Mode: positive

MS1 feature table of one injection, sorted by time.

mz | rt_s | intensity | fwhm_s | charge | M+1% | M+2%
780.747 | 1063 | 3.5e1 | 4 | - | - | -
488.431 | 1063 | 2.2e1 | 5 | - | - | -
532.492 | 1064 | 6.3e1 | 3 | - | - | -
722.728 | 1064 | 6.1e1 | 3 | - | - | -
740.695 | 1064 | 5.8e1 | 5 | - | - | -
776.759 | 1064 | 3.2e1 | 4 | - | - | -
431.934 | 1064 | 2.7e1 | 3 | - | - | -
560.524 | 1064 | 1.1e2 | 7 | - | - | -
700.672 | 1064 | 9.8e1 | 9 | - | - | -
589.553 | 1064 | 9.8e1 | 5 | - | - | -
643.587 | 1064 | 8.8e1 | 6 | - | - | -
713.676 | 1064 | 4.9e1 | 3 | - | - | -
493.455 | 1064 | 3.8e1 | 5 | - | - | -
504.459 | 1064 | 3.6e1 | 3 | - | - | -
478.449 | 1064 | 3.5e1 | 3 | - | - | -
631.597 | 1065 | 1.2e2 | 7 | - | - | -
686.651 | 1065 | 1.2e2 | 6 | - | - | -
659.631 | 1065 | 1.1e2 | 12 | - | - | -
642.596 | 1065 | 1.1e2 | 6 | - | - | -
577.551 | 1065 | 1.0e2 | 8 | - | - | -
702.674 | 1065 | 8.0e1 | 3 | - | - | -
508.496 | 1065 | 6.8e1 | 5 | - | - | -
518.472 | 1065 | 6.5e1 | 7 | - | - | -
877.862 | 1065 | 5.7e1 | 4 | - | - | -
507.468 | 1065 | 4.7e1 | 3 | - | - | -
789.772 | 1065 | 3.0e1 | 5 | - | - | -
651.653 | 1065 | 1.2e2 | 4 | - | - | -
679.693 | 1065 | 8.3e1 | 3 | - | - | -
561.514 | 1065 | 8.0e1 | 6 | - | - | -
626.547 | 1065 | 4.7e1 | 6 | - | - | -
575.534 | 1066 | 1.0e2 | 5 | - | - | -
670.625 | 1066 | 9.9e1 | 9 | - | - | -
534.513 | 1066 | 9.4e1 | 4 | - | - | -
601.540 | 1066 | 8.6e1 | 3 | - | - | -
715.689 | 1066 | 7.3e1 | 4 | - | - | -
730.718 | 1066 | 6.4e1 | 8 | - | - | -
683.624 | 1066 | 6.3e1 | 7 | - | - | -
573.518 | 1066 | 6.1e1 | 4 | - | - | -
545.472 | 1066 | 4.3e1 | 5 | - | - | -
468.453 | 1066 | 2.9e1 | 4 | - | - | -
672.640 | 1067 | 1.1e2 | 9 | - | - | -
524.520 | 1067 | 1.1e2 | 8 | - | - | -
628.584 | 1067 | 1.0e2 | 4 | - | - | -
657.615 | 1067 | 9.1e1 | 4 | - | - | -
699.647 | 1067 | 7.5e1 | 5 | - | - | -
588.558 | 1067 | 1.1e2 | 4 | - | - | -
115.090 | 1068 | 9.9e1 | 13 | - | - | -
103.958 | 1069 | 1.0e2 | 6 | - | - | -
103.509 | 1069 | 1.2e2 | 2 | - | - | -
375.799 | 1069 | 6.0e1 | 5 | - | - | -
314.894 | 1069 | 5.4e1 | 3 | - | - | -
300.896 | 1070 | 1.1e2 | 2 | - | - | -
178.997 | 1070 | 4.5e1 | 3 | - | - | -
537.195 | 1070 | 1.1e2 | 4 | - | - | -
137.976 | 1070 | 8.3e1 | 2 | - | - | -
536.180 | 1070 | 6.7e1 | 5 | - | - | -
147.971 | 1071 | 6.8e1 | 4 | - | - | -
169.988 | 1072 | 8.2e1 | 5 | - | - | -
110.523 | 1072 | 5.4e1 | 13 | - | - | -
282.914 | 1074 | 4.8e1 | 3 | - | - | -
174.962 | 1074 | 1.0e2 | 4 | - | - | -
133.934 | 1074 | 8.9e1 | 3 | - | - | -
398.778 | 1074 | 4.2e1 | 4 | - | - | -
102.034 | 1074 | 1.3e1 | 3 | - | - | -
425.787 | 1075 | 3.5e1 | 6 | - | - | -
105.959 | 1075 | 2.4e1 | 4 | - | - | -
303.893 | 1075 | 1.2e2 | 7 | - | - | -
115.971 | 1075 | 4.7e1 | 3 | - | - | -
155.992 | 1075 | 3.8e1 | 3 | - | - | -
122.963 | 1075 | 1.3e1 | 4 | - | - | -
102.510 | 1075 | 1.1e1 | 5 | - | - | -
169.984 | 1076 | 8.3e1 | 6 | - | - | -
114.970 | 1076 | 7.7e1 | 19 | - | - | -
181.000 | 1076 | 2.9e1 | 3 | - | - | -
159.975 | 1076 | 1.1e2 | 19 | - | - | -
172.000 | 1076 | 7.5e1 | 15 | - | - | -
453.775 | 1076 | 4.4e1 | 4 | - | - | -
139.002 | 1076 | 4.1e1 | 2 | - | - | -
112.521 | 1076 | 1.4e1 | 7 | - | - | -
147.974 | 1077 | 8.1e1 | 12 | - | - | -
184.985 | 1077 | 4.6e1 | 8 | - | - | -
125.972 | 1077 | 3.0e1 | 2 | - | - | -
301.878 | 1077 | 1.9e1 | 7 | - | - | -
529.708 | 1077 | 1.7e1 | 5 | - | - | -
417.815 | 1077 | 1.6e1 | 4 | - | - | -
185.967 | 1078 | 7.6e1 | 3 | - | - | -
112.015 | 1079 | 4.4e1 | 5 | - | - | -
249.398 | 1079 | 2.5e1 | 3 | - | - | -
501.772 | 1079 | 1.4e1 | 5 | - | - | -
386.838 | 1079 | 7.9e1 | 4 | - | - | -
165.452 | 1079 | 4.6e1 | 9 | - | - | -
415.771 | 1079 | 3.7e1 | 6 | - | - | -
125.471 | 1079 | 2.9e1 | 11 | - | - | -
261.900 | 1079 | 2.3e1 | 5 | - | - | -
502.767 | 1079 | 1.8e1 | 5 | - | - | -
583.708 | 1079 | 1.4e1 | 4 | - | - | -
515.712 | 1080 | 1.2e1 | 5 | - | - | -
725.615 | 1080 | 1.8e1 | 3 | - | - | -
726.563 | 1080 | 1.6e1 | 5 | - | - | -
681.571 | 1080 | 1.5e1 | 5 | - | - | -
646.650 | 1080 | 1.5e1 | 5 | - | - | -
293.853 | 1081 | 7.2e1 | 12 | - | - | -
165.455 | 1082 | 5.7e1 | 8 | - | - | -
408.787 | 1082 | 3.7e1 | 4 | - | - | -
210.928 | 1082 | 3.6e1 | 6 | - | - | -
131.976 | 1082 | 2.8e1 | 7 | - | - | -
411.791 | 1082 | 1.7e1 | 6 | - | - | -
595.643 | 1082 | 1.3e1 | 3 | - | - | -
111.975 | 1083 | 1.0e2 | 5 | - | - | -
143.968 | 1083 | 4.6e1 | 9 | - | - | -
256.905 | 1083 | 1.7e1 | 3 | - | - | -
181.000 | 1083 | 1.4e1 | 5 | - | - | -
153.939 | 1083 | 1.0e1 | 4 | - | - | -
344.838 | 1084 | 9.1e0 | 3 | - | - | -
146.992 | 1084 | 2.2e1 | 2 | - | - | -
139.010 | 1084 | 1.5e1 | 4 | - | - | -
110.524 | 1086 | 2.8e1 | 4 | - | - | -
122.967 | 1086 | 1.4e1 | 5 | - | - | -
435.772 | 1086 | 8.1e0 | 4 | - | - | -
111.023 | 1087 | 5.5e1 | 8 | - | - | -
574.680 | 1087 | 1.4e1 | 5 | - | - | -
246.871 | 1087 | 1.1e2 | 7 | - | - | -
151.956 | 1088 | 1.3e1 | 5 | - | - | -
171.996 | 1088 | 2.8e1 | 5 | - | - | -
369.758 | 1088 | 1.1e1 | 2 | - | - | -
110.517 | 1089 | 1.0e1 | 6 | - | - | -
149.955 | 1089 | 2.0e1 | 7 | - | - | -
111.976 | 1090 | 6.8e1 | 8 | - | - | -
114.973 | 1090 | 5.8e1 | 5 | - | - | -
267.890 | 1090 | 6.1e0 | 6 | - | - | -
100.508 | 1090 | 1.7e1 | 7 | - | - | -
140.956 | 1090 | 1.2e1 | 5 | - | - | -
532.673 | 1091 | 9.0e0 | 3 | - | - | -
134.479 | 1091 | 8.9e0 | 5 | - | - | -
338.849 | 1091 | 4.9e1 | 5 | - | - | -
145.952 | 1092 | 3.7e1 | 5 | - | - | -
114.074 | 1092 | 1.5e1 | 4 | - | - | -
234.955 | 1092 | 6.1e1 | 5 | - | - | -
385.837 | 1092 | 2.0e1 | 4 | - | - | -
211.944 | 1092 | 1.2e1 | 5 | - | - | -
361.800 | 1092 | 1.0e1 | 5 | - | - | -
117.940 | 1093 | 2.1e1 | 4 | - | - | -
139.020 | 1093 | 7.1e0 | 7 | - | - | -
107.957 | 1093 | 6.1e0 | 5 | - | - | -
142.969 | 1094 | 5.2e1 | 3 | - | - | -
124.951 | 1094 | 7.1e0 | 4 | - | - | -
185.972 | 1094 | 1.2e1 | 4 | - | - | -
256.878 | 1094 | 9.7e0 | 3 | - | - | -
533.674 | 1094 | 9.1e0 | 2 | - | - | -
182.988 | 1095 | 6.4e1 | 5 | - | - | -
156.980 | 1095 | 1.5e1 | 5 | - | - | -
151.961 | 1095 | 1.0e1 | 6 | - | - | -
415.753 | 1095 | 1.4e1 | 9 | - | - | -
125.982 | 1095 | 8.1e0 | 5 | - | - | -
258.898 | 1096 | 9.1e1 | 4 | - | - | -
410.768 | 1096 | 8.1e0 | 2 | - | - | -
169.982 | 1098 | 8.1e0 | 4 | - | - | -
203.402 | 1098 | 4.1e0 | 3 | - | - | -
110.518 | 1098 | 3.0e0 | 4 | - | - | -
156.970 | 1099 | 1.5e1 | 4 | - | - | -
459.754 | 1099 | 8.1e0 | 5 | - | - | -
103.961 | 1099 | 1.0e1 | 3 | - | - | -
129.961 | 1100 | 8.1e0 | 2 | - | - | -
158.000 | 1100 | 7.1e0 | 4 | - | - | -
105.956 | 1100 | 8.1e0 | 7 | - | - | -
143.962 | 1101 | 3.8e1 | 5 | - | - | -
338.853 | 1101 | 3.2e1 | 4 | - | - | -
153.950 | 1102 | 8.1e0 | 5 | - | - | -
186.964 | 1103 | 4.4e1 | 7 | - | - | -
137.968 | 1103 | 7.1e0 | 5 | - | - | -
125.963 | 1104 | 6.1e0 | 4 | - | - | -
114.074 | 1104 | 1.0e1 | 3 | - | - | -
176.977 | 1105 | 6.1e0 | 5 | - | - | -
201.005 | 1105 | 5.1e0 | 6 | - | - | -
149.032 | 1105 | 4.1e0 | 5 | - | - | -
208.948 | 1105 | 4.1e0 | 6 | - | - | -
117.941 | 1105 | 2.8e1 | 4 | - | - | -
111.028 | 1106 | 2.1e1 | 7 | - | - | -
259.898 | 1106 | 1.1e1 | 4 | - | - | -
171.153 | 1106 | 4.1e0 | 4 | - | - | -
263.875 | 1106 | 1.9e1 | 7 | - | - | -
636.679 | 1106 | 2.0e0 | 3 | - | - | -
126.954 | 1107 | 6.4e0 | 6 | - | - | -
118.943 | 1107 | 2.6e1 | 3 | - | - | -
100.514 | 1107 | 8.4e0 | 3 | - | - | -
144.931 | 1107 | 5.1e0 | 5 | - | - | -
115.982 | 1108 | 1.2e1 | 4 | - | - | -
144.994 | 1108 | 7.1e0 | 3 | - | - | -
653.721 | 1108 | 3.0e0 | 3 | - | - | -
301.837 | 1108 | 3.0e0 | 3 | - | - | -
429.784 | 1108 | 2.0e0 | 6 | - | - | -
143.959 | 1109 | 3.1e1 | 3 | - | - | -
231.906 | 1109 | 3.0e0 | 3 | - | - | -
129.065 | 1109 | 2.0e0 | 3 | - | - | -
139.969 | 1110 | 2.6e1 | 6 | - | - | -
102.101 | 1110 | 3.0e0 | 3 | - | - | -
130.971 | 1111 | 6.5e1 | 10 | - | - | -
516.707 | 1111 | 3.0e0 | 5 | - | - | -
111.958 | 1111 | 1.0e1 | 2 | - | - | -
110.014 | 1111 | 5.1e0 | 10 | - | - | -
